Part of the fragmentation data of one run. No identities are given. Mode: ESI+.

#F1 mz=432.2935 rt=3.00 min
```text
85.0684 30
87.0463 57
89.0630 1000
90.0676 69
99.0505 27
105.0367 32
123.0495 43
131.0759 50
133.0902 900
134.0941 93
149.0667 33
151.0441 47
177.1182 282
178.1243 31
189.0948 27
213.0510 43
221.1452 45
231.0599 85
233.0821 47
239.1317 30
239.1556 31
247.0345 58
249.0726 214
250.0756 60
257.0754 38
261.0748 41
261.1190 52
275.0864 34
283.1863 29
285.0770 27
303.0991 47
305.1031 28
371.2384 27
413.1613 25
415.2643 117
```

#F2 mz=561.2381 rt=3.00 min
```text
213.0498 94
231.0612 408
232.0636 31
249.0725 811
250.0744 70
267.0842 23
337.1150 38
387.1445 1000
388.1482 180
389.1533 38
405.1553 61
```

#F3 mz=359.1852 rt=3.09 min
```text
91.0592 31
95.0532 23
105.0368 705
106.0412 49
137.0630 25
153.0968 22
161.1026 33
163.0810 1000
164.0840 82
181.0595 54
199.0707 224
211.0842 34
215.0635 83
217.0831 607
218.0849 70
221.0748 23
225.0974 25
233.0756 60
235.0928 576
236.0984 80
237.1146 23
243.1578 22
247.0902 32
249.1265 26
359.1825 29
```

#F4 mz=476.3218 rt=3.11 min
```text
87.0472 54
89.0630 771
90.0665 39
131.0728 31
133.0904 1000
134.0943 59
175.1033 33
177.1181 375
178.1208 33
216.1321 31
221.1452 65
233.0854 52
265.1511 28
265.1716 26
267.1646 73
415.2672 22
459.2952 187
460.2999 44
```

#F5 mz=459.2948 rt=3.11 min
```text
89.0632 1000
105.0393 37
107.0724 45
133.0910 822
134.0952 78
137.0666 42
149.0653 84
161.0675 36
175.1023 39
177.1173 166
181.0556 49
181.0904 40
215.0236 34
215.0678 36
217.0900 48
227.1312 59
229.0765 40
231.0597 52
233.0812 116
247.1005 80
249.0742 34
249.1177 60
251.1297 91
253.1205 66
253.1496 55
261.1163 49
283.0372 39
317.1372 35
```

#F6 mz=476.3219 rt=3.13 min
```text
87.0479 161
89.0634 858
90.0665 81
103.0436 125
105.0377 107
123.1216 133
133.0905 1000
134.0943 157
149.0634 61
167.0752 53
177.0150 50
177.1188 312
203.0614 68
216.1306 99
221.1465 58
233.0857 324
234.0996 51
237.1131 62
247.0985 54
249.0868 54
249.1167 158
260.1217 373
261.1198 193
265.1166 103
265.1467 336
266.1526 61
267.1332 101
267.1666 382
269.1448 56
279.1455 107
283.0350 51
289.1192 62
320.1120 73
459.2977 145
460.3047 108
474.2457 97
```

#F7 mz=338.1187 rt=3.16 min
```text
86.1003 224
98.9785 245
105.0367 624
109.0705 204
159.0865 277
165.0965 240
179.0728 201
181.0558 295
187.0864 238
197.0220 204
205.0953 198
215.0319 527
323.2042 345
336.1584 232
338.1193 1000
```

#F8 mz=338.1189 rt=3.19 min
```text
105.0371 1000
123.0853 169
149.0646 243
152.0711 212
181.0516 216
191.1131 169
197.0203 236
198.0175 192
215.0316 200
234.0980 209
338.1169 695
```

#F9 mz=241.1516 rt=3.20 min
```text
91.0551 53
93.0734 80
95.0519 144
99.0477 166
101.0635 53
105.0376 1000
105.0753 63
106.0420 67
107.0954 70
109.0642 57
109.1061 63
119.0907 159
121.0704 96
123.0498 127
123.0857 129
123.1224 81
125.1113 485
133.1059 166
135.0846 70
137.1018 91
143.0916 57
147.0843 86
149.1022 144
161.1032 202
163.0815 106
179.0060 74
179.1120 150
189.0937 54
197.0187 74
215.0325 156
239.1838 349
```

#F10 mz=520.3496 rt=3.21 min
```text
87.0473 54
89.0632 610
90.0672 39
131.0748 33
133.0907 1000
134.0943 80
175.1028 29
177.1182 371
178.1212 32
221.1474 52
265.1557 24
265.1711 24
267.1670 27
283.1639 23
291.1291 25
309.2018 22
337.1156 42
459.2980 23
503.3252 141
504.3258 50
```

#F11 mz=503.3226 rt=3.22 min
```text
87.0471 84
89.0636 838
105.0377 43
131.0740 69
133.0908 1000
134.0944 116
165.0802 41
167.0751 69
177.1186 248
178.1213 49
181.0598 38
215.0304 52
249.1145 36
251.1360 74
261.1160 220
265.1133 122
265.1491 174
266.1522 37
267.1648 115
285.0750 45
291.1287 125
293.1476 42
295.1671 40
311.0669 44
```

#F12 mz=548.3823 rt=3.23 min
```text
86.1001 25
110.0756 24
133.0900 50
177.1173 29
199.1852 34
233.0872 111
234.0894 32
265.1503 21
267.1688 28
291.1328 36
293.1440 26
307.1610 69
309.1375 20
323.1581 58
337.1160 1000
338.1195 208
339.1223 35
365.1479 26
503.3221 21
548.3835 31
```

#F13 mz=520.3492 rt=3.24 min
```text
87.0469 108
89.0635 1000
90.0665 79
103.0429 92
105.0411 56
131.0747 56
133.0901 965
134.0946 125
149.0664 125
153.0956 65
177.1189 441
178.1229 70
189.0976 60
219.1087 119
231.0750 60
251.1340 89
261.1163 86
265.1139 167
265.1519 113
267.1681 135
273.1092 91
275.0958 72
277.1185 68
279.1294 56
279.1613 82
285.0764 67
291.1296 84
293.1442 253
295.1636 142
307.1629 296
308.1644 66
309.1059 60
327.2128 57
337.1156 293
503.3146 157
517.2311 58
```

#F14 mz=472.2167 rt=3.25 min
```text
103.0402 36
127.0436 51
145.0562 36
149.0645 29
157.0842 16
158.0893 74
171.0943 27
181.0563 24
191.0870 18
197.0187 28
211.1369 18
225.1063 28
229.0800 18
233.0885 68
237.0999 15
247.0983 50
251.1367 30
261.1193 97
262.1234 22
265.1155 65
265.1479 79
275.0884 44
293.1033 16
343.1233 19
390.2442 34
408.2093 16
408.2501 60
409.2554 24
426.2052 39
427.2137 16
454.2042 405
455.2080 147
469.2086 44
469.2595 30
470.2127 18
472.2168 1000
```

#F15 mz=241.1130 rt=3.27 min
```text
81.0731 85
85.0679 89
91.0611 58
93.0730 57
95.0549 90
95.0885 63
105.0380 1000
105.0734 82
106.0411 149
119.0897 75
121.1027 48
123.0479 60
123.0849 89
125.1031 62
145.0267 46
149.1015 57
153.0626 47
163.0802 128
185.0622 44
197.0186 67
198.0230 50
207.1469 57
215.0283 54
217.0821 85
```

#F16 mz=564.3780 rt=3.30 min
```text
87.0476 42
89.0637 563
90.0667 28
131.0753 40
133.0908 1000
134.0949 60
175.1024 43
177.1188 451
178.1218 40
181.0575 35
219.1309 22
221.1465 101
249.1193 25
265.1711 41
307.1631 33
309.2028 20
323.1578 52
337.1166 121
338.1214 29
353.2286 23
365.1490 44
459.2961 22
503.3180 25
547.3513 221
548.3557 68
564.3798 60
```

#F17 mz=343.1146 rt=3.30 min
```text
85.0329 21
95.0520 23
97.0320 44
105.0379 892
106.0421 55
110.0403 21
123.0485 38
140.0528 103
153.0605 70
155.0771 28
163.0813 1000
164.0840 98
167.0760 38
181.0561 795
182.0570 72
185.1716 21
203.0691 21
225.1192 24
267.1653 34
341.2044 67
```

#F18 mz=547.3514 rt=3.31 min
```text
87.0474 57
89.0634 469
90.0665 29
133.0912 560
134.0954 38
175.1032 24
177.1177 173
181.0554 53
233.0874 204
249.1195 38
265.1476 38
267.1646 28
285.1431 28
293.1504 21
307.1273 29
307.1639 72
308.1706 22
319.1175 43
337.1165 1000
337.1663 24
338.1196 204
339.1233 59
547.3448 27
```

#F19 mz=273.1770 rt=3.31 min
```text
99.0481 50
105.0736 57
107.0558 46
125.0648 47
149.0642 121
151.0788 37
215.0336 37
273.1776 1000
```

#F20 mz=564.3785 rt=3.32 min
```text
87.0470 49
89.0639 647
90.0667 38
131.0787 45
133.0912 1000
134.0947 105
175.1031 54
177.1196 319
178.1219 34
221.1491 87
245.0790 51
249.1197 153
251.1332 54
261.0516 40
261.1216 28
263.0899 116
264.0936 28
265.1531 61
267.1686 78
279.1310 28
281.1456 31
301.1046 91
302.1173 34
307.1334 31
307.1637 160
317.0810 32
319.1176 283
320.1211 63
321.1424 42
323.1591 93
337.1177 352
338.1223 66
365.1481 103
547.3506 153
548.3604 78
564.3733 30
```

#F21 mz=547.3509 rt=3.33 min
```text
89.0639 127
133.0914 167
149.0647 22
163.0806 22
167.0786 29
177.1195 24
203.0757 25
207.0712 22
233.0868 144
245.0796 29
249.1144 22
263.0896 51
265.1507 80
267.1660 189
285.1410 112
286.1419 20
287.1165 21
289.1480 23
293.1486 24
301.1097 92
305.1512 23
307.1216 51
307.1611 146
319.1191 254
320.1215 34
337.0502 25
337.1163 1000
338.1192 189
339.1146 28
545.2444 23
545.2838 60
```

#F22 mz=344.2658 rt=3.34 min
```text
72.0833 44
86.1007 140
95.0521 52
105.0377 1000
106.0415 89
137.0647 30
140.0520 53
149.0656 20
153.0626 29
155.0771 31
160.0842 26
163.0815 951
164.0838 83
171.0717 32
174.0592 24
177.1003 46
181.0566 549
182.0606 58
183.1047 33
185.1724 156
186.0725 25
193.1074 25
197.0207 31
215.0321 25
222.0392 25
245.0795 23
263.0876 37
299.1056 70
300.1072 24
301.1438 22
319.1171 20
```

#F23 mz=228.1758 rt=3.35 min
```text
67.0590 101
71.0531 183
79.0573 161
81.0734 223
85.0686 168
91.0587 203
93.0734 316
95.0539 260
95.0889 469
97.0685 510
99.0480 204
99.0837 130
105.0383 518
105.0745 252
107.0901 523
108.0938 96
109.0677 290
109.1057 926
117.0746 95
119.0894 223
121.1057 213
123.0853 606
123.1232 104
125.1008 99
127.1166 91
131.0912 120
133.1060 391
135.0853 146
137.1021 144
149.0647 181
149.1364 251
151.1184 1000
152.1208 146
169.1280 86
209.1627 104
215.0312 89
```

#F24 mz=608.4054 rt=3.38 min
```text
87.0476 45
89.0633 459
131.0762 43
133.0910 1000
134.0952 69
175.1041 48
177.1188 457
178.1216 61
181.0571 21
219.1291 21
221.1460 105
265.1719 39
267.1660 646
268.1693 73
283.1852 22
309.2011 30
337.1172 37
353.2324 21
365.1509 113
366.1506 22
367.1892 23
367.2250 20
591.3800 222
592.3806 78
608.4081 86
```

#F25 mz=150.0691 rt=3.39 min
```text
77.0420 171
91.0583 52
95.0525 349
105.0384 1000
106.0476 38
```

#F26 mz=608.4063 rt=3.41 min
```text
87.0490 33
89.0632 202
133.0913 364
177.1194 149
221.1472 31
267.1667 1000
268.1706 118
363.1521 21
365.1489 183
366.1538 31
367.2229 31
397.1256 21
591.3802 58
592.3867 22
608.4067 29
```

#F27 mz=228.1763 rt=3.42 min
```text
71.0522 109
79.0579 244
81.0726 238
91.0572 180
93.0732 393
95.0533 214
95.0893 410
97.0684 363
97.1040 118
99.0490 179
105.0403 196
105.0744 329
107.0897 553
109.0685 377
109.1054 733
110.1079 127
111.0834 140
119.0897 178
121.1062 235
123.0848 929
124.0886 108
125.1006 457
131.0897 170
133.1061 572
135.0854 258
137.1011 181
139.1173 129
147.1217 139
149.0654 319
149.1015 167
149.1387 260
151.1179 1000
158.1138 125
173.1385 102
191.1504 107
209.1613 165
```

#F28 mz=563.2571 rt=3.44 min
```text
227.0672 37
245.0790 116
247.1015 27
263.0891 209
264.0944 25
267.1662 22
301.1065 372
302.1103 42
319.1179 1000
320.1216 141
321.1193 25
563.2576 63
```

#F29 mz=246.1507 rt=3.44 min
```text
69.0751 47
79.0577 299
80.0612 50
81.0731 306
83.0538 79
83.0890 566
86.0630 51
91.0568 148
93.0706 73
95.0537 58
97.1048 981
98.1084 114
101.1006 84
105.0370 47
105.0756 75
107.0893 667
108.0938 73
117.0728 160
119.0664 58
123.0870 73
125.1006 1000
126.1047 106
135.0861 276
141.0935 65
143.1104 60
145.1061 94
149.0706 52
150.1089 54
153.0980 84
167.1135 83
171.1076 149
187.1118 55
189.1197 228
203.0649 58
227.1359 172
```

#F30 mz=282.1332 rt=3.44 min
```text
79.0583 65
81.0733 113
83.0896 155
91.0555 51
97.1049 463
105.0373 119
107.0900 189
113.0621 49
125.0656 155
125.1008 746
126.1049 48
135.0844 82
137.0647 78
153.0948 66
171.0390 87
171.1079 264
172.1135 54
179.0082 59
189.0491 221
189.1193 438
191.0441 54
201.0499 77
207.0616 62
209.0592 144
215.0331 62
215.0654 49
227.0681 432
227.1371 484
228.1384 68
245.0786 1000
245.1471 234
246.0794 55
246.1532 62
249.0746 65
263.0896 480
264.0983 62
```

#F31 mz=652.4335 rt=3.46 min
```text
87.0464 29
89.0633 360
131.0756 24
133.0910 603
134.0942 49
175.1033 31
177.1181 231
178.1222 23
221.1461 52
265.1754 35
309.2022 23
337.1161 1000
338.1201 251
339.1217 42
635.4059 140
636.4085 48
652.4333 69
```

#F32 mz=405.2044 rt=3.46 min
```text
105.0380 80
107.0528 44
121.1087 28
123.0858 32
124.0564 43
131.0531 67
133.0704 75
135.0867 28
137.0647 44
144.0594 28
147.0514 55
149.0655 66
149.1017 31
151.0832 68
152.0522 35
161.0663 150
163.0802 140
167.0771 1000
168.0792 100
175.0800 37
179.0788 76
181.0921 56
193.0914 144
195.1096 57
203.0910 31
217.0877 39
219.1056 30
221.0994 41
227.0756 31
233.0824 55
233.1281 32
247.0934 44
285.0775 30
289.1010 36
323.1356 35
405.2060 61
```

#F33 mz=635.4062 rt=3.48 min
```text
87.0481 104
89.0634 1000
123.0503 83
133.0914 913
134.0937 92
149.0671 67
163.0807 58
177.1206 189
221.1434 65
289.1042 61
291.1323 537
292.1356 79
295.1612 61
305.1456 63
307.1360 79
307.1617 185
319.1173 174
319.1627 63
321.1420 896
322.1530 194
323.1590 300
323.1960 77
325.1741 66
325.2065 83
337.1147 401
337.1706 65
338.1171 104
351.1903 231
352.1912 75
353.1656 79
353.2056 154
365.1492 244
366.1539 67
367.2219 129
377.1685 66
393.2009 63
```

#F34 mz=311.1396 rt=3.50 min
```text
91.0582 33
93.0744 31
95.0537 51
105.0380 576
105.0729 57
109.0688 66
123.0815 34
125.0664 33
133.1084 42
135.0851 42
137.0650 60
147.0857 51
147.1259 32
149.0265 31
149.0654 1000
151.0816 41
159.1241 39
165.0965 37
167.0786 43
171.0403 35
171.0868 33
181.1087 33
183.0787 38
199.0835 31
203.0616 31
211.0828 107
215.0304 42
219.0892 58
227.0676 36
237.0990 161
245.1117 45
247.0933 56
251.1107 44
263.0833 33
289.1023 36
309.1786 124
```

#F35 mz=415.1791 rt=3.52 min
```text
171.0381 24
189.0510 37
207.0614 21
209.0569 62
227.0680 290
228.0723 35
245.0791 872
246.0824 74
263.0902 1000
264.0937 112
265.0931 23
281.0995 50
415.1796 76
```

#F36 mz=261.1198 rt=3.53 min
```text
71.0535 34
79.0573 29
95.0892 35
97.0697 38
97.1041 35
99.0482 111
99.0855 32
107.0882 40
109.1048 27
119.0902 55
121.0694 34
121.1018 28
123.0882 64
125.1016 53
127.0803 51
135.0868 75
136.0871 41
137.1024 107
139.0795 33
145.0699 31
145.1076 23
147.0851 38
147.1228 39
149.1034 156
150.1051 46
165.1011 28
165.1374 37
189.1350 101
190.1349 32
192.1248 32
207.1455 1000
208.1499 186
209.1562 26
225.1568 58
227.0693 33
245.0772 64
```

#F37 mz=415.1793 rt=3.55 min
```text
171.0388 23
189.0520 35
209.0564 67
227.0672 283
228.0717 22
245.0789 851
246.0823 83
263.0903 1000
264.0934 104
265.0912 24
281.1022 57
415.1800 54
```

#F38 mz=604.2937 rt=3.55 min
```text
227.0682 69
245.0789 290
246.0827 30
263.0902 688
264.0934 68
281.1013 49
415.1792 1000
416.1826 212
417.1844 45
433.1901 50
```

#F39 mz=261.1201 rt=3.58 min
```text
91.0588 44
95.0533 35
95.0896 44
99.0480 139
107.0897 61
109.1053 39
119.0920 37
123.0861 53
137.1015 188
149.1034 169
165.1328 93
185.0610 35
189.0495 43
189.1341 36
200.1403 58
207.1456 1000
208.1503 87
215.0326 80
225.1578 95
243.0287 39
245.0777 64
259.1008 60
261.1212 74
```

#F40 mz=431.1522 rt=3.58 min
```text
99.0472 42
105.0384 56
137.1068 33
149.0659 87
174.9950 44
188.0152 35
196.0286 54
198.0446 54
199.0871 37
201.0500 33
225.0290 96
227.0673 38
231.0631 32
232.0798 379
233.0836 84
234.0924 33
242.0326 39
243.0408 199
244.0445 72
245.0845 70
259.0234 39
259.0587 79
261.0519 1000
262.0256 43
262.0558 126
263.0908 142
278.0573 36
279.0628 218
280.0678 60
370.1139 34
412.1348 34
429.1667 94
```

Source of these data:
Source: Homo sapiens
Acquired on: maXis
Preparation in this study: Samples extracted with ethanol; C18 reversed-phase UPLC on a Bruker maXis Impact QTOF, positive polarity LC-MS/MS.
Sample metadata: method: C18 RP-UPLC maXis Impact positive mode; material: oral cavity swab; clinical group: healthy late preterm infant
